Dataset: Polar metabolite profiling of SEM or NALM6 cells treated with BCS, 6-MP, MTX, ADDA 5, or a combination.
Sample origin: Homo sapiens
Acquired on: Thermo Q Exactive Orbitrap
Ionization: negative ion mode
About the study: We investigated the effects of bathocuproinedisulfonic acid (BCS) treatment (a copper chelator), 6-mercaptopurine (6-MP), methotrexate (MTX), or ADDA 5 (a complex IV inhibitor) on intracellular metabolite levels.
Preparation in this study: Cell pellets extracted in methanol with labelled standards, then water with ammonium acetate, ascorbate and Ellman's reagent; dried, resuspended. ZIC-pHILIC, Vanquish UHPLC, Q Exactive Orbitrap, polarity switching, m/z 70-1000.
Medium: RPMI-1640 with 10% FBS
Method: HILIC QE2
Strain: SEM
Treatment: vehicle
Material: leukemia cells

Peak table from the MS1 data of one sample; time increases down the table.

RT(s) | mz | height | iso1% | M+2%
588 | 248.969 | 2.3e5 | - | -
588 | 185.970 | 2.3e5 | - | -
588 | 163.053 | 2.1e5 | - | -
588 | 162.042 | 2.0e5 | - | -
588 | 211.073 | 1.8e5 | - | -
588 | 142.016 | 1.6e5 | - | -
588 | 495.080 | 1.4e5 | - | -
588 | 244.047 | 1.4e5 | - | -
589 | 300.049 | 3.0e5 | - | -
590 | 137.042 | 1.5e6 | - | -
590 | 175.019 | 1.2e6 | - | -
590 | 686.125 | 6.0e5 | 39 | 13
590 | 88.040 | 4.5e5 | - | -
590 | 123.058 | 4.2e5 | - | -
590 | 150.045 | 3.9e5 | - | -
590 | 321.066 | 3.5e5 | 11 | -
590 | 95.980 | 2.0e5 | - | -
590 | 139.005 | 1.8e5 | - | -
590 | 689.128 | 1.5e5 | 22 | -
591 | 327.047 | 9.3e5 | 15 | -
591 | 175.019 | 8.3e5 | - | -
591 | 118.052 | 6.8e5 | - | -
591 | 181.063 | 5.3e5 | - | -
591 | 263.041 | 3.2e5 | - | -
591 | 197.058 | 3.0e5 | - | -
591 | 308.069 | 2.6e5 | - | -
591 | 153.993 | 2.5e5 | - | -
591 | 363.057 | 2.4e5 | 10 | -
591 | 127.053 | 1.5e5 | - | -
591 | 417.116 | 1.4e5 | - | -
593 | 320.063 | 2.0e6 | - | -
593 | 306.057 | 9.4e5 | - | -
593 | 335.062 | 9.2e5 | 16 | -
593 | 374.085 | 5.2e5 | - | -
593 | 437.084 | 4.1e5 | - | -
593 | 225.052 | 3.4e5 | - | -
593 | 453.089 | 3.2e5 | - | -
593 | 525.037 | 3.1e5 | 20 | -
593 | 116.037 | 1.5e5 | - | -
594 | 114.021 | 5.9e5 | - | -
